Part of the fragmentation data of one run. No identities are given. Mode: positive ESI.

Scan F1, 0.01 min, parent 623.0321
peak 269.935 / 50,
peak 289.945 / 77,
peak 290.924 / 46,
peak 291.940 / 47,
peak 311.945 / 51,
peak 329.960 / 52,
peak 331.954 / 125,
peak 333.950 / 48,
peak 351.958 / 84,
peak 353.954 / 59,
peak 393.969 / 218,
peak 395.969 / 49,
peak 413.976 / 148,
peak 415.973 / 159,
peak 455.987 / 234,
peak 457.984 / 61,
peak 475.989 / 208,
peak 477.989 / 361,
peak 540.006 / 1000,
peak 541.011 / 100,
peak 558.017 / 344,
peak 623.033 / 868

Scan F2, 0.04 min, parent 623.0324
peak 269.936 / 53,
peak 289.946 / 80,
peak 290.924 / 48,
peak 329.959 / 51,
peak 331.953 / 136,
peak 351.961 / 95,
peak 353.952 / 46,
peak 373.965 / 45,
peak 393.970 / 252,
peak 395.963 / 56,
peak 413.976 / 164,
peak 415.974 / 150,
peak 455.987 / 198,
peak 457.986 / 71,
peak 475.992 / 245,
peak 477.988 / 425,
peak 478.988 / 49,
peak 540.005 / 1000,
peak 541.008 / 126,
peak 558.017 / 362,
peak 559.021 / 48,
peak 623.032 / 866

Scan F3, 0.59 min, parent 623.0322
peak 125.991 / 46,
peak 287.948 / 46,
peak 289.946 / 91,
peak 290.928 / 46,
peak 311.953 / 42,
peak 329.957 / 49,
peak 331.952 / 133,
peak 333.952 / 46,
peak 351.956 / 111,
peak 353.953 / 48,
peak 373.960 / 44,
peak 393.969 / 226,
peak 413.976 / 141,
peak 415.975 / 127,
peak 455.990 / 213,
peak 457.976 / 48,
peak 475.995 / 251,
peak 477.989 / 383,
peak 540.005 / 1000,
peak 541.006 / 120,
peak 558.017 / 314,
peak 623.032 / 884

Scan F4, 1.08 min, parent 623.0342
peak 125.990 / 42,
peak 269.935 / 51,
peak 287.950 / 44,
peak 289.941 / 72,
peak 290.925 / 48,
peak 291.939 / 43,
peak 331.953 / 122,
peak 351.958 / 77,
peak 393.968 / 248,
peak 395.966 / 59,
peak 413.976 / 165,
peak 415.973 / 153,
peak 455.988 / 197,
peak 457.982 / 85,
peak 475.995 / 231,
peak 477.988 / 364,
peak 478.989 / 43,
peak 540.006 / 1000,
peak 541.006 / 112,
peak 558.017 / 323,
peak 559.023 / 51,
peak 623.032 / 841

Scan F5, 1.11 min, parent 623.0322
peak 125.991 / 48,
peak 269.940 / 64,
peak 289.941 / 102,
peak 290.930 / 51,
peak 329.957 / 48,
peak 331.950 / 115,
peak 333.949 / 50,
peak 351.958 / 99,
peak 353.958 / 48,
peak 393.969 / 255,
peak 413.974 / 156,
peak 415.972 / 133,
peak 455.985 / 236,
peak 457.987 / 69,
peak 475.992 / 259,
peak 477.992 / 443,
peak 478.986 / 69,
peak 540.005 / 1000,
peak 541.008 / 148,
peak 558.017 / 381,
peak 559.021 / 55,
peak 623.032 / 922

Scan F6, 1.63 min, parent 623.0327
peak 269.940 / 49,
peak 287.947 / 53,
peak 289.945 / 58,
peak 329.957 / 55,
peak 331.950 / 117,
peak 333.949 / 49,
peak 351.963 / 77,
peak 353.957 / 45,
peak 393.968 / 191,
peak 395.967 / 46,
peak 413.979 / 154,
peak 415.973 / 151,
peak 416.955 / 45,
peak 455.986 / 193,
peak 457.986 / 71,
peak 475.992 / 214,
peak 477.988 / 394,
peak 478.987 / 58,
peak 540.006 / 1000,
peak 541.005 / 109,
peak 558.014 / 328,
peak 623.031 / 916

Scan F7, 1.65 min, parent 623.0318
peak 269.939 / 43,
peak 289.944 / 64,
peak 291.937 / 53,
peak 329.956 / 58,
peak 331.954 / 139,
peak 333.944 / 48,
peak 351.963 / 73,
peak 353.956 / 57,
peak 373.962 / 46,
peak 393.971 / 228,
peak 413.977 / 156,
peak 415.972 / 148,
peak 455.988 / 204,
peak 457.987 / 66,
peak 475.995 / 234,
peak 477.987 / 396,
peak 478.984 / 45,
peak 540.007 / 1000,
peak 541.009 / 118,
peak 558.018 / 281,
peak 559.020 / 46,
peak 623.031 / 815

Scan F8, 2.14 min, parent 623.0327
peak 125.989 / 63,
peak 245.936 / 44,
peak 287.946 / 68,
peak 289.943 / 80,
peak 291.940 / 57,
peak 329.955 / 64,
peak 331.952 / 126,
peak 351.960 / 108,
peak 353.953 / 60,
peak 373.969 / 52,
peak 393.968 / 266,
peak 413.978 / 167,
peak 415.972 / 129,
peak 455.990 / 199,
peak 457.979 / 61,
peak 475.991 / 244,
peak 477.990 / 445,
peak 478.986 / 56,
peak 540.008 / 1000,
peak 541.011 / 120,
peak 558.015 / 350,
peak 623.032 / 975

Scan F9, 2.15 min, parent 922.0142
peak 274.881 / 11,
peak 622.221 / 9,
peak 640.901 / 10,
peak 677.980 / 28,
peak 678.022 / 12,
peak 742.519 / 9,
peak 789.834 / 11,
peak 789.973 / 13,
peak 790.018 / 13,
peak 791.005 / 12,
peak 922.012 / 1000

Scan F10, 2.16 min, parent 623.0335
peak 125.990 / 54,
peak 287.945 / 54,
peak 289.944 / 94,
peak 290.921 / 39,
peak 291.940 / 39,
peak 331.952 / 129,
peak 351.958 / 83,
peak 353.953 / 72,
peak 393.971 / 231,
peak 395.967 / 65,
peak 413.977 / 146,
peak 415.972 / 154,
peak 455.986 / 176,
peak 457.976 / 77,
peak 475.995 / 233,
peak 477.989 / 437,
peak 478.979 / 59,
peak 540.006 / 1000,
peak 541.010 / 138,
peak 558.015 / 358,
peak 559.026 / 40,
peak 623.032 / 914

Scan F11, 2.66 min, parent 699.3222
peak 146.973 / 55,
peak 203.051 / 42,
peak 204.055 / 31,
peak 301.078 / 41,
peak 321.144 / 236,
peak 421.149 / 47,
peak 421.228 / 1000,
peak 422.237 / 189

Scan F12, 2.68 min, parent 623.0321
peak 269.936 / 42,
peak 287.945 / 55,
peak 289.942 / 72,
peak 290.931 / 42,
peak 311.950 / 43,
peak 329.961 / 39,
peak 331.953 / 105,
peak 351.960 / 102,
peak 353.956 / 48,
peak 393.969 / 230,
peak 413.977 / 157,
peak 415.972 / 146,
peak 416.964 / 44,
peak 455.984 / 223,
peak 457.983 / 60,
peak 475.994 / 186,
peak 477.987 / 415,
peak 478.983 / 60,
peak 540.006 / 1000,
peak 541.006 / 144,
peak 558.015 / 359,
peak 623.032 / 937

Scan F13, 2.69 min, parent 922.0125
peak 157.086 / 12,
peak 279.091 / 15,
peak 301.071 / 296,
peak 302.079 / 39,
peak 303.028 / 12,
peak 303.058 / 20,
peak 323.056 / 17,
peak 422.947 / 11,
peak 644.017 / 14,
peak 677.973 / 33,
peak 692.562 / 14,
peak 789.964 / 23,
peak 901.535 / 14,
peak 922.019 / 1000

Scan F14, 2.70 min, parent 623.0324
peak 269.939 / 45,
peak 287.949 / 40,
peak 289.943 / 58,
peak 290.927 / 49,
peak 291.935 / 46,
peak 331.952 / 119,
peak 333.953 / 46,
peak 351.959 / 95,
peak 353.960 / 57,
peak 393.971 / 224,
peak 413.976 / 153,
peak 415.972 / 152,
peak 455.986 / 160,
peak 457.980 / 69,
peak 475.992 / 246,
peak 477.988 / 397,
peak 478.987 / 56,
peak 540.006 / 1000,
peak 541.011 / 114,
peak 558.019 / 324,
peak 559.021 / 44,
peak 623.031 / 864

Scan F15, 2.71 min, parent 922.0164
peak 271.023 / 14,
peak 301.013 / 23,
peak 301.071 / 90,
peak 301.137 / 16,
peak 302.079 / 14,
peak 303.117 / 13,
peak 351.160 / 15,
peak 421.226 / 19,
peak 565.969 / 19,
peak 677.980 / 26,
peak 790.001 / 36,
peak 922.014 / 1000

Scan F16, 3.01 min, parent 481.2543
peak 104.101 / 59,
peak 129.104 / 49,
peak 163.077 / 49,
peak 184.072 / 108,
peak 184.101 / 53,
peak 192.071 / 46,
peak 198.967 / 55,
peak 216.983 / 53,
peak 217.083 / 47,
peak 228.055 / 49,
peak 233.074 / 49,
peak 238.148 / 43,
peak 247.051 / 52,
peak 267.043 / 51,
peak 285.987 / 55,
peak 317.064 / 59,
peak 338.181 / 51,
peak 394.088 / 50,
peak 421.204 / 56,
peak 481.259 / 1000

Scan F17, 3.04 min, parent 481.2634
peak 111.047 / 49,
peak 157.125 / 43,
peak 183.027 / 39,
peak 184.074 / 151,
peak 216.969 / 51,
peak 228.913 / 37,
peak 281.041 / 64,
peak 301.163 / 43,
peak 311.157 / 42,
peak 312.121 / 51,
peak 421.206 / 51,
peak 433.151 / 44,
peak 456.220 / 42,
peak 481.261 / 1000

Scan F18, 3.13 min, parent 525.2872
peak 104.106 / 43,
peak 119.079 / 29,
peak 120.074 / 35,
peak 125.108 / 36,
peak 132.077 / 29,
peak 176.105 / 28,
peak 177.999 / 30,
peak 179.014 / 28,
peak 184.076 / 28,
peak 216.979 / 30,
peak 229.120 / 29,
peak 269.117 / 32,
peak 280.051 / 27,
peak 355.114 / 31,
peak 392.931 / 29,
peak 437.192 / 27,
peak 525.291 / 1000

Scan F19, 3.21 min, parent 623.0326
peak 287.946 / 53,
peak 289.943 / 95,
peak 290.928 / 55,
peak 291.940 / 50,
peak 329.958 / 55,
peak 331.951 / 134,
peak 351.958 / 117,
peak 353.958 / 59,
peak 391.976 / 54,
peak 393.972 / 256,
peak 395.961 / 51,
peak 413.976 / 178,
peak 415.975 / 186,
peak 455.988 / 209,
peak 457.983 / 65,
peak 475.994 / 238,
peak 477.991 / 449,
peak 539.889 / 48,
peak 540.007 / 1000,
peak 541.011 / 140,
peak 558.017 / 368,
peak 623.035 / 999

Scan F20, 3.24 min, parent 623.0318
peak 125.992 / 37,
peak 269.935 / 38,
peak 287.947 / 52,
peak 289.941 / 60,
peak 290.927 / 36,
peak 291.940 / 54,
peak 331.953 / 132,
peak 351.959 / 87,
peak 353.951 / 43,
peak 393.970 / 253,
peak 413.976 / 130,
peak 415.968 / 133,
peak 455.986 / 174,
peak 457.982 / 72,
peak 475.993 / 174,
peak 477.989 / 357,
peak 478.989 / 44,
peak 540.005 / 1000,
peak 541.004 / 114,
peak 558.015 / 318,
peak 559.015 / 37,
peak 623.032 / 848

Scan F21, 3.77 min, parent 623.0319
peak 269.937 / 59,
peak 287.948 / 57,
peak 289.943 / 94,
peak 290.931 / 59,
peak 329.954 / 57,
peak 331.956 / 153,
peak 351.959 / 110,
peak 353.957 / 51,
peak 373.965 / 75,
peak 393.966 / 273,
peak 413.973 / 181,
peak 415.972 / 200,
peak 455.988 / 225,
peak 457.982 / 68,
peak 475.993 / 324,
peak 477.988 / 454,
peak 478.979 / 56,
peak 540.006 / 1000,
peak 541.009 / 138,
peak 558.017 / 451,
peak 559.023 / 63,
peak 623.033 / 995

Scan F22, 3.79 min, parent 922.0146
peak 104.106 / 14,
peak 187.067 / 15,
peak 319.925 / 16,
peak 377.143 / 15,
peak 453.956 / 17,
peak 499.172 / 14,
peak 565.973 / 18,
peak 656.016 / 17,
peak 677.873 / 15,
peak 677.961 / 20,
peak 746.042 / 18,
peak 790.012 / 20,
peak 790.929 / 17,
peak 922.014 / 1000

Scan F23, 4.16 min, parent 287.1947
peak 151.115 / 73,
peak 159.113 / 56,
peak 168.137 / 536,
peak 169.139 / 62,
peak 176.107 / 94,
peak 177.065 / 57,
peak 177.089 / 116,
peak 177.112 / 49,
peak 186.143 / 110,
peak 191.046 / 48,
peak 194.123 / 141,
peak 194.155 / 284,
peak 195.154 / 82,
peak 200.160 / 169,
peak 201.170 / 86,
peak 209.166 / 103,
peak 212.167 / 65,
peak 226.178 / 170,
peak 227.173 / 71,
peak 237.157 / 1000,
peak 238.162 / 209,
peak 269.185 / 70

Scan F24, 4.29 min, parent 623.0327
peak 248.983 / 38,
peak 269.936 / 42,
peak 289.944 / 68,
peak 291.934 / 43,
peak 311.945 / 38,
peak 329.954 / 40,
peak 331.952 / 110,
peak 333.946 / 40,
peak 351.959 / 87,
peak 353.947 / 37,
peak 393.970 / 221,
peak 413.977 / 124,
peak 415.974 / 122,
peak 455.988 / 199,
peak 457.984 / 61,
peak 475.996 / 212,
peak 477.987 / 355,
peak 478.984 / 63,
peak 540.006 / 932,
peak 541.010 / 124,
peak 558.017 / 329,
peak 623.032 / 1000

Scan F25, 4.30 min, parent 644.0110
peak 184.071 / 55,
peak 278.196 / 31,
peak 337.239 / 36,
peak 462.274 / 84,
peak 536.232 / 36,
peak 554.124 / 82,
peak 554.159 / 141,
peak 554.246 / 1000,
peak 555.244 / 177,
peak 556.207 / 62,
peak 556.247 / 87,
peak 572.160 / 34,
peak 572.214 / 40,
peak 572.262 / 124,
peak 573.255 / 34

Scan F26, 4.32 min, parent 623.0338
peak 287.946 / 45,
peak 289.944 / 62,
peak 290.930 / 49,
peak 291.936 / 48,
peak 329.961 / 44,
peak 331.954 / 135,
peak 351.960 / 76,
peak 353.956 / 47,
peak 373.958 / 42,
peak 393.970 / 207,
peak 395.962 / 49,
peak 413.974 / 132,
peak 415.971 / 125,
peak 455.987 / 211,
peak 457.984 / 58,
peak 475.996 / 213,
peak 477.988 / 345,
peak 478.982 / 51,
peak 540.005 / 1000,
peak 541.010 / 125,
peak 558.018 / 346,
peak 623.032 / 899

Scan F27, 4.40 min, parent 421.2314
peak 120.968 / 79,
peak 146.980 / 369,
peak 175.116 / 50,
peak 195.153 / 50,
peak 203.045 / 198,
peak 206.040 / 53,
peak 208.979 / 44,
peak 221.052 / 566,
peak 264.983 / 55,
peak 265.083 / 65,
peak 300.119 / 93,
peak 306.158 / 48,
peak 314.123 / 57,
peak 315.135 / 51,
peak 317.146 / 67,
peak 321.064 / 81,
peak 321.145 / 874,
peak 322.153 / 220,
peak 331.211 / 48,
peak 362.187 / 55,
peak 391.074 / 45,
peak 421.236 / 1000

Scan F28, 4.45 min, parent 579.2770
peak 184.080 / 77,
peak 464.282 / 48,
peak 502.233 / 130,
peak 503.219 / 83,
peak 515.199 / 40,
peak 520.149 / 92,
peak 520.240 / 933,
peak 521.248 / 211,
peak 522.241 / 106,
peak 536.254 / 47,
peak 538.171 / 76,
peak 538.253 / 904,
peak 539.207 / 69,
peak 539.257 / 387,
peak 543.259 / 51,
peak 555.248 / 62,
peak 556.166 / 120,
peak 556.258 / 1000,
peak 557.257 / 402,
peak 558.264 / 119,
peak 559.254 / 49,
peak 561.271 / 102

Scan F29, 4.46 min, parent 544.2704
peak 132.101 / 19,
peak 159.080 / 21,
peak 237.098 / 19,
peak 274.195 / 18,
peak 290.133 / 25,
peak 345.114 / 18,
peak 347.085 / 18,
peak 361.252 / 19,
peak 424.270 / 18,
peak 482.232 / 24,
peak 504.269 / 18,
peak 508.202 / 23,
peak 518.207 / 20,
peak 518.625 / 19,
peak 520.239 / 21,
peak 524.248 / 18,
peak 525.248 / 22,
peak 526.240 / 37,
peak 526.276 / 22,
peak 541.370 / 19,
peak 542.258 / 26,
peak 544.267 / 1000

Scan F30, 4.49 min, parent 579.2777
peak 184.067 / 41,
peak 464.279 / 38,
peak 518.235 / 54,
peak 520.235 / 39,
peak 536.095 / 45,
peak 536.127 / 45,
peak 536.234 / 662,
peak 537.233 / 172,
peak 538.233 / 137,
peak 539.231 / 35,
peak 554.069 / 32,
peak 554.246 / 1000,
peak 555.248 / 417,
peak 556.252 / 142,
peak 557.245 / 38,
peak 558.241 / 37,
peak 572.147 / 43,
peak 572.259 / 255,
peak 573.262 / 91,
peak 577.275 / 50

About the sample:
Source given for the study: animalia
MS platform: maXis
Preparation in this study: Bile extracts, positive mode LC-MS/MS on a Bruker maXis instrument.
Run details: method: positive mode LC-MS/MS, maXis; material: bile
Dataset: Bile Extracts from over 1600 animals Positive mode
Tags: Bile Acids, Animals, Bile Salts
Repository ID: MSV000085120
